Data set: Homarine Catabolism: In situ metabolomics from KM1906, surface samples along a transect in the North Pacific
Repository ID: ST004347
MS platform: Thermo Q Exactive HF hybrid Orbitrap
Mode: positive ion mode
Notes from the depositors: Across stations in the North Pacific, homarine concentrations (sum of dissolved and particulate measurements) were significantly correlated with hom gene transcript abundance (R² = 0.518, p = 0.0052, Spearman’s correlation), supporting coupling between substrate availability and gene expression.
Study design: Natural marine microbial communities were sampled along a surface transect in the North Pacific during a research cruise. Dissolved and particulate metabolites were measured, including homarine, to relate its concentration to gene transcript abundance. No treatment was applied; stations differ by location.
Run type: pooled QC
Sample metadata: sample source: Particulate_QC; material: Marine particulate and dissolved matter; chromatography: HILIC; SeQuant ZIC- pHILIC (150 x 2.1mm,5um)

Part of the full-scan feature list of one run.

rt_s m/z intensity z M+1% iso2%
137 316.186 6.9e4 - - -
137 105.070 6.7e4 - - -
137 225.121 6.7e4 - - -
137 193.102 6.6e4 - - -
137 187.144 6.6e4 - - -
137 213.113 6.1e4 - - -
137 171.102 6.1e4 - - -
137 242.139 5.6e4 - - -
137 377.185 5.4e4 - - -
137 306.191 5.4e4 - - -
137 350.172 5.4e4 - - -
137 409.208 5.3e4 - - -
137 185.128 5.3e4 - - -
137 138.055 5.2e4 - - -
137 210.112 5.0e4 - - -
137 127.087 5.0e4 - - -
137 109.065 4.9e4 - - -
137 391.200 4.8e4 - - -
137 97.065 4.7e4 - - -
137 293.243 4.6e4 - - -
137 494.261 4.5e4 - - -
137 371.229 4.5e4 - - -
137 326.208 4.4e4 - - -
137 228.123 4.4e4 - - -
137 174.113 4.4e4 - - -
137 117.070 4.3e4 - - -
137 98.061 4.3e4 - - -
137 121.065 4.0e4 - - -
137 121.101 3.9e4 - - -
137 201.112 3.9e4 - - -
137 93.070 3.9e4 - - -
137 480.246 3.8e4 - - -
137 401.239 3.7e4 - - -
137 340.394 3.6e4 - - -
137 127.075 3.4e4 - - -
137 367.196 3.3e4 - - -
137 81.070 3.3e4 - - -
138 135.097 2.1e5 - - -
138 192.096 2.1e5 - - -
138 130.086 2.1e5 - - -
138 165.114 2.0e5 - - -
138 331.198 1.8e5 - - -
138 315.191 1.8e5 1 27 -
138 360.248 1.5e5 - - -
138 294.145 1.4e5 - - -
138 125.096 1.2e5 - - -
138 225.133 1.2e5 - - -
138 126.066 1.1e5 - - -
138 361.208 1.1e5 - - -
138 230.248 1.0e5 - - -
138 253.118 9.2e4 - - -
138 402.235 8.3e4 - - -
138 164.107 7.7e4 - - -
138 107.086 7.3e4 - - -
138 156.102 7.2e4 - - -
138 152.071 7.1e4 - - -
138 135.081 6.2e4 - - -
138 191.111 4.8e4 - - -
138 125.082 4.5e4 - - -
138 136.102 4.1e4 - - -
138 216.123 3.8e4 - - -
138 282.143 3.6e4 - - -
138 206.139 2.0e5 - - -
138 190.072 1.3e5 - - -
138 246.037 1.1e5 - - -
138 463.162 8.6e4 - - -
138 303.145 8.4e4 - - -
138 98.072 7.7e4 - - -
138 270.155 7.5e4 - - -
138 172.097 7.3e4 - - -
138 253.128 5.8e4 - - -
138 154.086 5.0e4 - - -
138 504.266 4.9e4 - - -
139 269.161 1.1e5 - - -
139 228.232 4.6e4 - - -
139 82.066 3.7e4 - - -
140 225.207 1.7e5 - - -
140 97.992 1.6e5 - - -
140 141.113 1.0e5 - - -
140 172.116 8.7e4 - - -
140 315.301 8.4e4 - - -
140 100.025 5.9e4 - - -
140 122.007 4.7e4 - - -
140 122.547 3.6e4 - - -
140 330.264 3.0e4 - - -
141 165.067 1.1e5 - - -
141 82.014 9.8e4 - - -
141 226.107 4.8e4 - - -
141 211.108 3.2e4 - - -
142 166.046 4.5e4 - - -
142 60.058 3.9e4 - - -
142 180.044 3.1e4 - - -
142 68.050 3.0e4 - - -
143 270.134 5.2e4 - - -
143 266.125 4.0e4 - - -
143 257.153 3.7e4 - - -
144 257.113 1.5e5 1 16 -
145 124.041 1.8e5 - - -
145 136.062 1.2e5 - - -
145 166.065 1.2e5 - - -
145 95.044 9.9e4 - - -
145 114.559 5.3e4 - - -
145 318.112 4.8e4 - - -
145 97.017 3.7e4 - - -
145 172.153 3.4e4 - - -
146 105.074 6.7e4 - - -
146 234.099 6.2e4 - - -
146 275.091 4.3e4 - - -
146 165.071 3.5e4 - - -
147 75.056 1.8e5 - - -
147 149.014 5.4e4 - - -
147 194.997 4.1e4 - - -
147 227.308 3.4e4 - - -
147 229.072 3.1e4 - - -
147 235.913 3.0e4 - - -
149 194.104 1.4e5 - - -
149 89.072 7.0e4 - - -
150 282.120 5.5e4 - - -
150 233.915 4.0e4 - - -
150 400.992 3.3e4 - - -
150 94.546 7.7e4 - - -
150 411.989 6.1e4 - - -
150 357.968 4.4e4 - - -
150 500.193 3.6e4 - - -
150 128.954 3.4e4 - - -
150 709.516 3.4e4 - - -
150 325.081 3.2e4 - - -
150 384.978 3.1e4 - - -
152 96.045 9.4e4 - - -
152 339.088 5.1e4 - - -
152 164.971 3.2e4 - - -
152 142.004 3.2e4 - - -
152 112.051 1.3e5 - - -
152 95.050 5.6e4 - - -
152 111.039 5.1e4 - - -
154 124.042 1.2e5 - - -
155 181.015 3.4e4 - - -
155 144.077 2.9e4 - - -
158 216.095 4.1e4 - - -
159 151.092 5.0e4 - - -
159 124.044 3.8e4 - - -
159 115.069 3.2e4 - - -
159 165.071 3.2e4 - - -
161 262.118 4.3e4 - - -
163 202.144 3.1e4 - - -
164 103.051 3.0e4 - - -
165 127.050 1.2e5 - - -
166 97.040 1.3e5 - - -
166 124.059 3.3e4 - - -
166 227.303 3.3e4 - - -
169 94.547 3.2e4 - - -
170 312.229 3.4e4 - - -
172 284.149 3.6e4 - - -
174 141.113 1.0e5 - - -
174 168.096 8.8e4 - - -
174 131.118 2.3e5 - - -
174 234.077 2.0e5 - - -
174 167.093 4.1e4 - - -
174 371.327 3.7e4 - - -
175 175.039 3.4e4 - - -
176 181.107 6.8e4 - - -
178 235.098 3.8e4 - - -
178 304.187 3.4e4 - - -
179 253.108 5.7e4 - - -
179 265.080 3.1e4 - - -
180 226.165 3.7e4 - - -
181 131.075 1.0e5 - - -
181 186.197 3.5e4 - - -
185 112.062 1.8e5 - - -
185 166.061 1.3e5 - - -
185 96.056 5.0e4 - - -
185 107.061 3.9e4 - - -
185 70.041 3.7e4 - - -
185 84.056 3.2e4 - - -
185 127.073 8.0e4 - - -
185 111.056 5.0e4 - - -
185 120.056 4.9e4 - - -
185 110.072 3.6e4 - - -
186 109.076 3.9e4 - - -
187 138.066 3.0e4 - - -
188 427.141 3.4e4 - - -
190 227.299 3.1e4 - - -
191 112.087 3.2e4 - - -
192 291.105 4.7e4 - - -
192 216.095 3.5e4 - - -
192 127.063 2.9e4 - - -
193 125.071 2.4e5 - - -
193 233.186 7.8e4 - - -
193 215.139 5.5e4 - - -
193 310.045 4.0e4 - - -
194 382.083 3.8e4 - - -
194 420.332 3.0e4 - - -
196 153.102 4.9e4 - - -
196 122.547 3.3e4 - - -
196 154.053 2.9e4 - - -
196 247.111 3.5e4 - - -
197 221.095 1.1e5 - - -
197 93.045 5.3e4 - - -
197 363.088 3.0e4 - - -
198 261.121 3.5e4 - - -
199 150.078 5.9e4 - - -
199 245.194 3.1e4 - - -
200 170.118 1.3e5 - - -
200 188.128 8.6e4 - - -
202 152.057 1.1e5 - - -
202 141.114 9.3e4 - - -
203 139.050 2.3e5 - - -
203 251.991 1.3e5 - - -
203 342.108 8.4e4 - - -
203 128.071 5.4e4 - - -
203 286.176 3.2e4 - - -
204 168.066 4.7e4 - - -
204 475.298 4.2e4 - - -
204 150.055 3.0e4 - - -
205 106.053 4.2e4 - - -
205 152.068 3.3e4 - - -
205 318.112 3.3e4 - - -
207 270.134 3.9e4 - - -
207 493.328 3.5e4 - - -
207 225.087 7.2e4 - - -
208 292.014 1.6e5 - - -
208 303.145 4.7e4 - - -
208 160.097 3.4e4 - - -
209 125.071 2.1e5 - - -
209 251.106 5.4e4 - - -
209 154.080 5.1e4 - - -
209 216.095 3.2e4 - - -
210 290.171 6.5e4 - - -
210 170.078 5.7e4 - - -
210 273.095 2.9e4 - - -
212 223.108 5.7e4 - - -
212 432.388 3.6e4 - - -
213 172.091 9.7e4 - - -
213 261.164 4.1e4 - - -
214 502.090 1.6e5 1 16 -
214 94.546 6.5e4 - - -
214 548.151 4.2e4 - - -
214 141.066 3.1e4 - - -
215 294.952 5.6e4 - - -
215 331.198 5.6e4 - - -
216 253.106 1.2e5 - - -
216 269.161 1.1e5 1 15 -
216 158.081 3.6e4 - - -
216 142.086 3.5e4 - - -
217 173.100 4.9e4 - - -
217 536.166 3.1e4 - - -
217 222.099 9.5e4 - - -
217 560.143 4.0e4 - - -
217 133.134 3.1e4 - - -
218 127.033 7.3e4 - - -
218 178.072 6.2e4 - - -
218 137.059 4.9e4 - - -
218 270.038 3.7e4 - - -
218 503.093 3.0e4 - - -
219 276.135 4.4e4 - - -
220 547.148 2.2e5 - - -
220 254.115 6.8e4 - - -
220 180.088 4.3e4 - - -
220 98.061 3.4e4 - - -
220 193.134 3.0e4 - - -
221 170.081 3.7e4 - - -
221 119.036 3.6e4 - - -
221 427.140 3.1e4 - - -
222 82.053 3.2e4 - - -
223 116.071 1.5e5 - - -
223 112.062 8.3e4 - - -
224 280.129 3.7e4 - - -
226 294.145 7.5e4 - - -
226 473.958 3.2e4 - - -
227 315.301 7.9e4 - - -
227 361.208 3.4e4 - - -
227 317.182 3.2e4 - - -
228 154.053 2.3e5 - - -
228 102.092 1.7e5 - - -
228 164.101 7.3e4 - - -
228 206.067 7.1e4 - - -
228 194.123 5.2e4 - - -
228 227.290 3.2e4 - - -
228 186.185 3.0e4 - - -
228 396.916 4.4e4 - - -
228 199.111 3.8e4 - - -
228 137.081 3.1e4 - - -
228 196.091 3.1e4 - - -
228 420.332 3.0e4 - - -
228 310.045 3.0e4 - - -
229 230.248 1.2e5 - - -
229 256.264 7.6e4 - - -
229 391.961 7.0e4 - - -
229 143.118 4.5e4 - - -
229 276.156 3.3e4 - - -
230 243.134 3.2e4 - - -
231 118.123 2.0e5 - - -
232 258.170 4.3e4 - - -
232 216.095 3.4e4 - - -
232 383.114 3.1e4 - - -
233 590.064 3.0e4 - - -
233 284.295 3.0e4 - - -
234 198.128 3.8e4 - - -
234 150.085 3.8e4 - - -
234 202.217 3.4e4 - - -
234 142.052 3.3e4 - - -
234 249.154 3.2e4 - - -
235 236.074 3.5e4 - - -
235 62.982 3.1e4 - - -
236 194.067 1.8e5 - - -
236 103.051 3.2e4 - - -
237 136.076 2.9e4 - - -
238 399.109 8.9e4 - - -
239 95.025 1.7e5 - - -
239 338.056 6.0e4 - - -
240 438.379 3.0e4 - - -
241 170.048 1.1e5 - - -
241 276.108 4.6e4 - - -
241 192.105 4.5e4 - - -
245 397.166 3.3e4 - - -
246 188.038 6.2e4 - - -
247 112.051 1.9e5 - - -
247 204.123 6.8e4 - - -
247 162.076 4.5e4 - - -
249 115.087 1.1e5 - - -
249 237.091 3.0e4 - - -
250 146.093 3.3e4 - - -
250 226.082 3.3e4 - - -
251 377.146 3.5e4 - - -
253 120.102 3.5e4 - - -
256 129.102 1.9e5 - - -
257 96.056 3.3e4 - - -
257 160.133 3.1e4 - - -
258 84.081 7.0e4 - - -
259 536.166 3.2e4 - - -
259 219.048 3.1e4 - - -
260 140.143 6.5e4 - - -
260 99.056 4.2e4 - - -
261 405.135 3.9e4 - - -
263 135.097 6.2e4 - - -
264 384.157 6.8e4 - - -
266 420.332 3.6e4 - - -
266 156.991 3.3e4 - - -
267 134.090 5.0e4 - - -
267 324.217 3.9e4 - - -
267 209.154 3.2e4 - - -
268 186.185 4.2e4 - - -
268 210.197 3.5e4 - - -
268 125.096 3.5e4 - - -
269 372.078 5.4e4 - - -
269 216.095 4.6e4 - - -
269 138.091 3.2e4 - - -
270 275.094 4.3e4 - - -
270 286.213 4.0e4 - - -
270 256.165 3.3e4 - - -
270 359.205 3.0e4 - - -
271 166.046 3.2e4 - - -
272 135.097 8.5e4 - - -
273 170.060 4.1e4 - - -
273 230.175 3.9e4 - - -
273 332.186 3.7e4 - - -
273 227.284 3.6e4 - - -
273 133.084 3.5e4 - - -
274 202.107 1.1e5 - - -
274 103.055 8.1e4 - - -
274 227.183 4.0e4 - - -
274 87.056 3.9e4 - - -
275 251.985 4.3e4 - - -
275 273.254 4.3e4 - - -
275 419.316 3.9e4 - - -
275 340.348 3.5e4 - - -
275 205.086 3.2e4 - - -
275 62.982 3.0e4 - - -
276 181.102 2.1e5 - - -
276 279.159 6.7e4 - - -
276 177.033 5.6e4 - - -
276 230.059 5.2e4 - - -
276 239.149 2.9e4 - - -
277 523.070 7.1e4 - - -
277 576.138 4.5e4 - - -
277 65.027 3.1e4 - - -
278 568.128 9.7e4 - - -
278 290.269 7.5e4 - - -
278 134.090 7.4e4 - - -
278 220.118 4.0e4 - - -
278 256.165 3.0e4 - - -
278 447.347 2.9e4 - - -
279 479.192 8.1e4 - - -
279 564.146 7.8e4 - - -
279 226.160 3.3e4 - - -
280 188.038 1.0e5 - - -
280 184.074 6.6e4 - - -
280 500.193 3.6e4 - - -
280 101.060 3.4e4 - - -
280 214.180 3.3e4 - - -
281 272.092 1.5e5 - - -
281 232.154 6.8e4 - - -
281 330.060 3.0e4 - - -
281 392.288 5.0e4 - - -
281 294.206 4.2e4 - - -
281 198.128 3.7e4 - - -
281 663.454 3.4e4 - - -
281 438.379 3.2e4 - - -
281 347.193 3.1e4 - - -
281 246.243 3.1e4 - - -
